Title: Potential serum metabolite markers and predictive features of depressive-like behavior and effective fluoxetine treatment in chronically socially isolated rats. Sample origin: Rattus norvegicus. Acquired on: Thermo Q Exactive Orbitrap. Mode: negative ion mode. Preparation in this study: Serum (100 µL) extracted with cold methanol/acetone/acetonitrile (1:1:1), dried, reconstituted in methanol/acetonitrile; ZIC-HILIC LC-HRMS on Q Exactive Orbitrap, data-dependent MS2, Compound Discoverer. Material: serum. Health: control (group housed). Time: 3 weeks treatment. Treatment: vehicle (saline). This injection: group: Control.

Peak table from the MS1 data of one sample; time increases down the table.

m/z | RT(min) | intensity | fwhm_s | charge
225.0619 | 3.80 | 1.2e4 | 20 | -
230.0130 | 3.85 | 1.5e5 | 23 | -
257.0780 | 3.85 | 1.3e5 | 13 | -
144.0677 | 3.85 | 1.1e5 | 16 | -
150.0362 | 3.85 | 9.5e4 | 16 | -
195.8115 | 3.85 | 9.1e4 | 16 | -
233.0127 | 3.85 | 8.5e4 | 23 | -
357.0826 | 3.85 | 6.0e4 | 16 | -
98.0256 | 3.85 | 6.0e4 | 13 | -
306.1014 | 3.85 | 3.2e4 | 23 | -
170.0467 | 3.85 | 3.1e4 | 13 | -
308.1171 | 3.85 | 2.3e4 | 26 | -
357.2333 | 3.85 | 2.1e4 | 13 | -
665.4260 | 3.85 | 1.9e4 | 13 | -
203.9976 | 3.90 | 5.7e5 | 23 | 1
209.0420 | 3.90 | 5.2e5 | 16 | 1
277.0734 | 3.90 | 3.6e5 | 23 | 1
244.0634 | 3.90 | 3.1e5 | 16 | 1
132.8691 | 3.90 | 2.9e5 | 135 | -
212.0417 | 3.90 | 2.7e5 | 16 | -
124.9853 | 3.90 | 2.5e5 | 20 | -
307.0841 | 3.90 | 2.0e5 | 16 | 1
115.0221 | 3.90 | 1.3e5 | 49 | -
274.0740 | 3.90 | 7.4e4 | 13 | -
197.0461 | 3.90 | 6.4e4 | 13 | -
243.0671 | 3.90 | 6.3e4 | 16 | -
320.0734 | 3.90 | 5.9e4 | 13 | -
306.0879 | 3.90 | 4.9e4 | 20 | -
307.1397 | 3.90 | 4.0e4 | 16 | -
330.0762 | 3.90 | 4.0e4 | 10 | -
304.0842 | 3.90 | 3.8e4 | 13 | -
173.0270 | 3.90 | 3.7e4 | 26 | -
203.0375 | 3.90 | 2.7e4 | 29 | -
124.0415 | 3.90 | 2.3e4 | 26 | -
226.0572 | 3.90 | 2.2e4 | 13 | -
292.0862 | 3.90 | 2.1e4 | 23 | -
370.1349 | 3.90 | 2.1e4 | 13 | -
189.8588 | 3.90 | 2.0e4 | 46 | -
233.0476 | 3.90 | 1.9e4 | 23 | -
191.0569 | 3.90 | 1.8e4 | 49 | -
88.0046 | 3.90 | 1.7e4 | 56 | -
159.8705 | 3.90 | 1.6e4 | 26 | -
110.0261 | 3.90 | 1.5e4 | 23 | -
211.0290 | 3.90 | 1.2e4 | 26 | -
177.0417 | 3.90 | 1.0e4 | 29 | -
218.0673 | 3.90 | 9.5e3 | 36 | -
265.0675 | 3.96 | 5.7e5 | 13 | -
246.0667 | 3.96 | 3.7e5 | 26 | 1
408.1510 | 3.96 | 1.4e5 | 23 | 1
61.9904 | 3.96 | 1.3e5 | 13 | -
202.0728 | 3.96 | 1.3e5 | 13 | -
276.0770 | 3.96 | 9.2e4 | 20 | -
248.0771 | 3.96 | 8.3e4 | 13 | -
248.9219 | 3.96 | 7.8e4 | 16 | -
214.8805 | 3.96 | 7.1e4 | 16 | -
204.0881 | 3.96 | 6.8e4 | 13 | -
284.0886 | 3.96 | 6.5e4 | 16 | -
243.8993 | 3.96 | 6.5e4 | 13 | -
85.0299 | 3.96 | 5.3e4 | 16 | -
572.2348 | 3.96 | 4.5e4 | 16 | -
162.9410 | 3.96 | 3.7e4 | 16 | -
439.2252 | 3.96 | 3.5e4 | 20 | -
642.3867 | 3.96 | 3.0e4 | 16 | -
886.5534 | 3.96 | 3.0e4 | 46 | -
159.8877 | 3.96 | 2.8e4 | 13 | -
122.8955 | 3.96 | 2.8e4 | 16 | -
167.0237 | 3.96 | 2.7e4 | 20 | -
298.0778 | 3.96 | 2.4e4 | 16 | -
281.0878 | 3.96 | 2.4e4 | 29 | -
223.0091 | 3.96 | 2.2e4 | 33 | -
237.0365 | 3.96 | 2.0e4 | 13 | -
61.9823 | 3.96 | 1.7e4 | 13 | -
158.0832 | 3.96 | 1.6e4 | 46 | -
119.0515 | 3.96 | 1.3e4 | 20 | -
131.0474 | 4.01 | 5.5e5 | 16 | 1
194.0427 | 4.01 | 4.7e5 | 13 | -
216.0565 | 4.01 | 3.8e5 | 36 | -
239.9975 | 4.01 | 3.1e5 | 16 | 1
233.0840 | 4.01 | 2.3e5 | 13 | 1
241.8992 | 4.01 | 1.9e5 | 13 | -
137.0367 | 4.01 | 1.3e5 | 16 | -
62.9853 | 4.01 | 1.0e5 | 16 | -
245.0475 | 4.01 | 7.4e4 | 36 | -
160.0413 | 4.01 | 6.4e4 | 20 | -
286.1407 | 4.01 | 5.8e4 | 16 | -
232.0877 | 4.01 | 5.5e4 | 16 | -
201.0582 | 4.01 | 4.8e4 | 33 | -
263.0940 | 4.01 | 4.8e4 | 10 | -
231.0684 | 4.01 | 4.5e4 | 29 | -
161.9146 | 4.01 | 4.5e4 | 13 | -
637.3960 | 4.01 | 4.4e4 | 26 | 1
196.0457 | 4.01 | 4.2e4 | 26 | -
279.0266 | 4.01 | 4.0e4 | 16 | -
261.0786 | 4.01 | 3.8e4 | 29 | -
361.0626 | 4.01 | 3.3e4 | 23 | -
305.0686 | 4.01 | 3.0e4 | 13 | -
302.0146 | 4.01 | 2.9e4 | 13 | -
114.0210 | 4.01 | 2.8e4 | 33 | -
221.0783 | 4.01 | 2.5e4 | 13 | -
180.0129 | 4.01 | 1.9e4 | 13 | -
291.0892 | 4.01 | 1.9e4 | 33 | -
297.0615 | 4.01 | 1.8e4 | 39 | -
119.0265 | 4.01 | 1.7e4 | 36 | -
297.1530 | 4.01 | 1.2e4 | 20 | -
61.9901 | 4.07 | 1.6e5 | 13 | -
295.0822 | 4.07 | 1.6e5 | 19 | 1
358.0776 | 4.07 | 1.3e5 | 16 | 1
275.0164 | 4.07 | 1.1e5 | 16 | -
378.0322 | 4.07 | 9.9e4 | 19 | 1
372.1773 | 4.07 | 6.8e4 | 23 | -
255.0181 | 4.07 | 6.4e4 | 13 | -
181.9960 | 4.07 | 6.3e4 | 16 | -
583.2675 | 4.07 | 4.8e4 | 29 | 1
277.0559 | 4.07 | 4.3e4 | 13 | -
291.0178 | 4.07 | 3.0e4 | 13 | -
299.0527 | 4.07 | 2.3e4 | 13 | -
225.0079 | 4.07 | 2.3e4 | 13 | -
217.0719 | 4.07 | 9.2e3 | 23 | -
241.9768 | 4.12 | 3.1e5 | 16 | 1
225.0443 | 4.12 | 7.5e4 | 16 | -
296.9798 | 4.12 | 5.7e4 | 10 | -
333.0285 | 4.12 | 5.0e4 | 19 | -
250.0755 | 4.12 | 3.7e4 | 19 | -
419.2570 | 4.12 | 2.9e4 | 16 | -
343.9694 | 4.12 | 2.3e4 | 19 | -
160.9364 | 4.12 | 1.8e4 | 26 | -
222.9922 | 4.12 | 1.7e4 | 23 | -
276.0595 | 4.12 | 1.5e4 | 13 | -
117.9301 | 4.12 | 1.3e4 | 39 | -
239.0523 | 4.12 | 1.3e4 | 29 | -
189.0776 | 4.12 | 1.2e4 | 43 | -
145.9247 | 4.12 | 1.2e4 | 23 | -
126.9372 | 4.17 | 2.7e5 | 26 | -
195.8114 | 4.17 | 1.0e5 | 56 | -
71.0139 | 4.17 | 1.0e5 | 36 | -
239.0775 | 4.17 | 6.5e4 | 23 | -
161.0273 | 4.17 | 3.4e4 | 23 | -
170.0216 | 4.17 | 2.9e4 | 10 | -
375.0868 | 4.17 | 2.9e4 | 23 | -
182.9975 | 4.17 | 2.4e4 | 20 | -
162.0206 | 4.17 | 2.4e4 | 13 | -
114.0257 | 4.17 | 2.3e4 | 42 | -
359.1346 | 4.17 | 1.7e4 | 33 | -
353.2000 | 4.17 | 1.2e4 | 23 | -
417.2412 | 4.17 | 1.1e4 | 13 | -
607.4212 | 4.17 | 1.1e4 | 39 | -
833.5183 | 4.17 | 1.0e4 | 26 | -
185.0230 | 4.23 | 2.9e5 | 16 | -
220.0467 | 4.23 | 2.3e5 | 30 | 1
283.0822 | 4.23 | 9.8e4 | 13 | -
758.2894 | 4.23 | 4.7e4 | 20 | 1
347.0375 | 4.23 | 4.3e4 | 20 | -
164.0034 | 4.23 | 2.9e4 | 13 | -
446.1223 | 4.23 | 2.5e4 | 13 | -
318.0635 | 4.23 | 2.4e4 | 20 | -
415.2255 | 4.23 | 2.1e4 | 20 | -
119.0325 | 4.23 | 1.8e4 | 16 | -
158.0469 | 4.23 | 1.7e4 | 33 | -
235.0827 | 4.23 | 1.5e4 | 16 | -
174.0779 | 4.23 | 1.1e4 | 20 | -
493.9833 | 4.23 | 1.1e4 | 23 | -
135.0213 | 4.23 | 1.0e4 | 13 | -
134.0384 | 4.23 | 9.8e3 | 26 | -
780.2711 | 4.23 | 8.9e3 | 13 | -
345.1555 | 4.28 | 3.5e5 | 26 | -
179.0358 | 4.28 | 3.0e5 | 26 | 1
135.0465 | 4.28 | 2.8e5 | 23 | 1
609.3647 | 4.28 | 9.8e4 | 20 | 1
509.2390 | 4.28 | 8.2e4 | 20 | 1
194.9976 | 4.28 | 5.3e4 | 16 | -
93.0101 | 4.28 | 3.2e4 | 16 | -
391.2255 | 4.28 | 3.0e4 | 20 | -
392.0477 | 4.28 | 2.5e4 | 26 | -
341.0812 | 4.28 | 2.4e4 | 23 | -
91.9745 | 4.28 | 2.1e4 | 50 | -
556.2479 | 4.28 | 2.1e4 | 13 | -
380.1746 | 4.28 | 2.1e4 | 36 | -
172.0625 | 4.28 | 2.0e4 | 23 | -
253.0195 | 4.28 | 1.9e4 | 29 | -
269.0877 | 4.28 | 1.8e4 | 13 | -
347.1611 | 4.28 | 1.3e4 | 20 | -
176.9946 | 4.28 | 1.2e4 | 13 | -
64.7492 | 4.28 | 1.1e4 | 16 | -
512.2685 | 4.34 | 2.3e5 | 20 | 1
507.2233 | 4.34 | 1.1e5 | 20 | 1
303.0721 | 4.34 | 7.5e4 | 26 | 1
157.0137 | 4.34 | 2.1e4 | 46 | -
194.0463 | 4.34 | 1.6e4 | 13 | -
244.0511 | 4.34 | 1.6e4 | 33 | -
178.9782 | 4.34 | 1.3e4 | 39 | -
145.0325 | 4.34 | 1.3e4 | 33 | -
146.9842 | 4.34 | 1.2e4 | 16 | -
134.0553 | 4.34 | 1.1e4 | 50 | -
134.0319 | 4.34 | 9.3e3 | 20 | -
91.0043 | 4.39 | 3.8e5 | 16 | -
86.0001 | 4.39 | 2.8e5 | 43 | -
251.0861 | 4.39 | 2.3e5 | 20 | 1
129.0206 | 4.39 | 1.6e5 | 30 | 1
155.0031 | 4.39 | 1.3e5 | 16 | -
140.0114 | 4.39 | 9.0e4 | 13 | -
